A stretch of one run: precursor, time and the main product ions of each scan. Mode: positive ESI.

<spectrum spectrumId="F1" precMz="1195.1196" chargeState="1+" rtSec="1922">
<mz_values>533.478 534.389 625.842 764.794 804.010 854.920 890.775 898.934 899.880 900.870 901.909 913.859 915.531 916.781 917.692 924.894 927.110 928.233 929.432 1022.005 1055.269 1135.128 1136.942 1158.997 1161.177 1165.801 1177.028 1178.065</mz_values>
<intensity_values>13 6 5 5 6 5 13 5 8 9 6 7 43 76 7 18 5 9 5 6 5 10 13 16 5 9 100 71</intensity_values>
</spectrum>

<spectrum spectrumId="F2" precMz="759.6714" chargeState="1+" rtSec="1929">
<mz_values>665.647 683.629 701.588 702.269</mz_values>
<intensity_values>29 40 100 3</intensity_values>
</spectrum>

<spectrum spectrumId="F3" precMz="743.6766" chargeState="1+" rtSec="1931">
<mz_values>667.650 674.349 675.350 685.630 724.811 725.659 726.530</mz_values>
<intensity_values>74 12 4 100 3 10 3</intensity_values>
</spectrum>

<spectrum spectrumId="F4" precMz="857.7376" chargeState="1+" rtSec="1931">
<mz_values>95.085 97.101 109.101 111.117 151.075 165.091 175.075 177.091 179.106 189.091 191.106 203.107 205.122 217.122 219.137 245.153 325.143 367.190 415.357 429.371 441.372 443.388 591.440 839.857</mz_values>
<intensity_values>2 3 2 3 13 100 30 15 43 9 7 5 8 4 7 3 4 3 3 2 46 13 12 7</intensity_values>
</spectrum>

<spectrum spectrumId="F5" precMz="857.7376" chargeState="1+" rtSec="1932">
<mz_values>179.033 189.008 415.469 417.464 429.419 441.389 443.406 577.485 579.503 590.854 591.497 593.515 839.814 840.678</mz_values>
<intensity_values>2 2 4 2 4 100 19 2 3 6 76 10 23 2</intensity_values>
</spectrum>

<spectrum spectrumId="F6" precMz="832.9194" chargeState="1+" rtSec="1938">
<mz_values>254.284 268.300 272.294 273.297 282.315 296.331 297.334 300.325 301.329 310.346 324.362 328.357 329.360 338.378 352.393 356.388 357.391 814.909 815.913 832.920</mz_values>
<intensity_values>1 2 9 1 4 8 1 35 3 1 3 13 2 1 2 9 1 6 2 100</intensity_values>
</spectrum>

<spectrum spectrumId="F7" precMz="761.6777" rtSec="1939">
<mz_values>495.527 665.747 666.748 667.713 684.839 685.709 692.474 701.831 702.867 703.706 704.434 743.061 743.667 744.630</mz_values>
<intensity_values>2 3 6 30 11 42 2 3 28 100 4 3 9 2</intensity_values>
</spectrum>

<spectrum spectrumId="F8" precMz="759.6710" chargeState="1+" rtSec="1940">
<mz_values>665.051 665.703 683.664 701.677 702.452</mz_values>
<intensity_values>2 27 41 100 4</intensity_values>
</spectrum>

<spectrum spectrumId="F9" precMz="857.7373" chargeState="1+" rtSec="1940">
<mz_values>97.101 111.116 151.075 165.091 175.075 177.091 179.106 189.091 191.106 203.106 205.122 217.122 219.137 231.137 245.153 325.142 415.356 441.372 443.387 591.440</mz_values>
<intensity_values>3 3 13 100 30 15 43 9 6 4 8 5 8 2 4 4 4 50 15 11</intensity_values>
</spectrum>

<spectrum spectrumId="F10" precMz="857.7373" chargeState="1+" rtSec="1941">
<mz_values>189.074 415.358 417.342 429.423 441.373 443.378 577.510 579.357 591.453 593.495 839.773</mz_values>
<intensity_values>3 3 3 4 100 17 2 3 77 10 8</intensity_values>
</spectrum>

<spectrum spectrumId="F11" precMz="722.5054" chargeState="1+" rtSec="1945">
<mz_values>291.176 579.529 582.319 617.474 620.387 654.494 661.360 663.646 664.687 666.569 703.805 704.875 705.557 706.291</mz_values>
<intensity_values>2 2 4 3 3 8 3 4 4 2 6 23 100 3</intensity_values>
</spectrum>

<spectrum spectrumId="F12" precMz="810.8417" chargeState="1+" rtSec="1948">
<mz_values>809.855 810.265 810.335 810.404 810.476 810.542 810.605 810.842 811.136 811.206 811.273</mz_values>
<intensity_values>1 1 1 1 1 1 1 100 1 1 1</intensity_values>
</spectrum>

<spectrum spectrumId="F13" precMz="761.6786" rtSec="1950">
<mz_values>95.084 129.918 184.073 185.076 231.065 273.883 352.175 384.325 385.329 386.328 401.351 402.357 403.360 495.345 607.738 665.542 667.603 673.501 692.319 700.139 732.930 761.677</mz_values>
<intensity_values>3 2 28 5 5 2 2 6 12 6 7 14 11 32 2 2 20 2 3 2 2 100</intensity_values>
</spectrum>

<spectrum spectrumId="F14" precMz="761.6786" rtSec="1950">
<mz_values>495.340 666.686 667.684 684.691 685.688 692.239 701.741 702.817 703.676 704.485 742.957 743.633 744.551</mz_values>
<intensity_values>4 8 32 10 43 3 2 34 100 3 3 10 2</intensity_values>
</spectrum>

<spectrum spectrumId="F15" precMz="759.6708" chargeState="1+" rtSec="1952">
<mz_values>665.645 683.633 701.629 702.355</mz_values>
<intensity_values>28 43 100 4</intensity_values>
</spectrum>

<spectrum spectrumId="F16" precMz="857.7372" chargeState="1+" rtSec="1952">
<mz_values>97.101 111.117 151.075 165.091 175.075 177.091 179.106 189.091 191.106 203.106 205.122 217.122 219.137 231.138 245.153 325.143 367.190 415.356 441.372 443.387 591.440</mz_values>
<intensity_values>3 3 14 100 29 14 44 10 7 5 8 5 8 2 4 4 3 3 48 15 11</intensity_values>
</spectrum>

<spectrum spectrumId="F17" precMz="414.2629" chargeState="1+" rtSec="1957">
<mz_values>109.073 200.054 215.990 227.159 230.098 235.185 255.221 259.249 260.100 283.171 297.184 311.313 355.304 395.325 396.282 397.247</mz_values>
<intensity_values>5 3 24 3 3 2 3 4 2 3 5 2 2 39 100 47</intensity_values>
</spectrum>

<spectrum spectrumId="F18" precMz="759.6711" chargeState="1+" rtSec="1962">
<mz_values>144.966 226.891 230.997 254.060 315.085 355.301 363.375 384.326 401.352 585.155 647.343 652.831 665.597</mz_values>
<intensity_values>3 4 3 3 3 4 5 100 85 4 5 4 22</intensity_values>
</spectrum>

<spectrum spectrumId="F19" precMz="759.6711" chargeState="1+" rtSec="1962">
<mz_values>665.634 683.650 701.626 702.336</mz_values>
<intensity_values>30 43 100 2</intensity_values>
</spectrum>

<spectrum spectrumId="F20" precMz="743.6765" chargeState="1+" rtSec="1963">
<mz_values>666.755 667.698 668.334 674.405 675.400 685.652 724.798 725.677 726.539</mz_values>
<intensity_values>4 65 3 14 6 100 3 11 4</intensity_values>
</spectrum>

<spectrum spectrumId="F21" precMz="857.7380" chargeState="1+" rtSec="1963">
<mz_values>95.085 97.101 109.101 111.116 151.075 165.091 175.075 177.091 179.106 189.091 191.106 203.106 205.122 217.122 219.137 245.154 325.143 367.190 415.355 441.372 443.388 590.429 591.438</mz_values>
<intensity_values>2 4 2 4 14 100 30 16 45 10 7 5 7 5 7 2 6 2 3 49 16 3 11</intensity_values>
</spectrum>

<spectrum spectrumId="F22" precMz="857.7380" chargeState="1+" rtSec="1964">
<mz_values>178.979 189.034 245.129 415.438 417.480 429.365 441.362 443.402 577.570 579.485 590.783 591.488 592.186 593.486 633.604 839.702 840.487</mz_values>
<intensity_values>2 3 2 3 2 4 100 20 3 3 12 76 3 11 3 16 5</intensity_values>
</spectrum>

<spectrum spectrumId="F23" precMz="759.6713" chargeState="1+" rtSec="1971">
<mz_values>665.614 683.657 701.636</mz_values>
<intensity_values>30 40 100</intensity_values>
</spectrum>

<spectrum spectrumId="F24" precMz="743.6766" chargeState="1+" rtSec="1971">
<mz_values>98.859 109.100 125.984 128.920 155.016 164.974 221.048 237.042 239.059 244.251 295.319 313.105 314.111 383.182 384.325 386.342 401.353 403.367 433.071 465.287 503.057 550.725 577.239 605.235 667.630 671.932 674.305 725.366</mz_values>
<intensity_values>4 10 5 4 4 4 23 14 9 6 4 8 11 17 51 52 23 15 4 6 5 5 12 100 8 5 74 7</intensity_values>
</spectrum>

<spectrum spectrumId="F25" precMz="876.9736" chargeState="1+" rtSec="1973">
<mz_values>562.628 563.631 564.635 590.659 591.663 592.667 618.690 619.694 620.697 857.961 858.964 859.967 876.972</mz_values>
<intensity_values>2 6 2 2 5 2 2 5 2 7 4 1 100</intensity_values>
</spectrum>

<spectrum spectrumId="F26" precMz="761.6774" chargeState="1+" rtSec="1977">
<mz_values>666.727 667.672 684.737 685.688 692.374 701.692 702.715 703.677 704.393 743.617 744.712</mz_values>
<intensity_values>7 28 9 40 2 2 23 100 2 11 2</intensity_values>
</spectrum>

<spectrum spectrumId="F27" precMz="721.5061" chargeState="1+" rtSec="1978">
<mz_values>359.292 427.453 443.424 513.285 569.215 581.328 585.392 597.316 619.346 623.553 635.350 637.338 651.502 652.526 653.402 661.624 662.424 663.640 664.704 665.525 675.634 677.568 685.562 693.490 702.805 703.577 704.582 705.644</mz_values>
<intensity_values>5 12 4 12 14 65 11 18 47 8 7 22 6 9 100 7 4 32 9 30 4 6 7 4 24 88 15 7</intensity_values>
</spectrum>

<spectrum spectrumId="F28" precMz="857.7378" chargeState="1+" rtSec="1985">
<mz_values>151.075 165.091 175.075 177.091 179.106 189.091 191.107 203.107 205.122 217.122 219.137 245.154 325.142 441.373 443.388 591.439</mz_values>
<intensity_values>20 100 29 18 47 14 6 4 7 7 6 6 9 49 13 15</intensity_values>
</spectrum>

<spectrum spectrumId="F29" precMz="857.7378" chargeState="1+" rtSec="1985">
<mz_values>179.045 415.430 417.502 427.397 429.418 441.422 443.444 577.522 590.734 591.532 593.548 633.624 839.823 840.649</mz_values>
<intensity_values>2 4 3 2 3 100 19 3 7 74 10 3 12 3</intensity_values>
</spectrum>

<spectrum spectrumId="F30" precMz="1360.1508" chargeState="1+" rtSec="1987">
<mz_values>441.357 591.464 813.751 814.740 855.643 857.701 873.720 915.915 930.872 931.815 1284.100 1291.779 1300.222 1301.540 1302.334 1314.156 1324.008 1341.449 1342.290</mz_values>
<intensity_values>10 7 2 3 58 100 51 2 3 3 5 2 3 13 48 3 4 10 24</intensity_values>
</spectrum>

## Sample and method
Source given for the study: soil microbial community
Acquired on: LTQ Orbitrap Velos Pro
Method: LC-MS/MS positive mode, reversed-phase lipidomics
Material: arid grassland soil
Time: 30 min after wet-up
Treatment: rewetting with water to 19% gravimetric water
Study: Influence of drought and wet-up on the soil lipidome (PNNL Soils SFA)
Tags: soil lipidomics, drought, wet-up
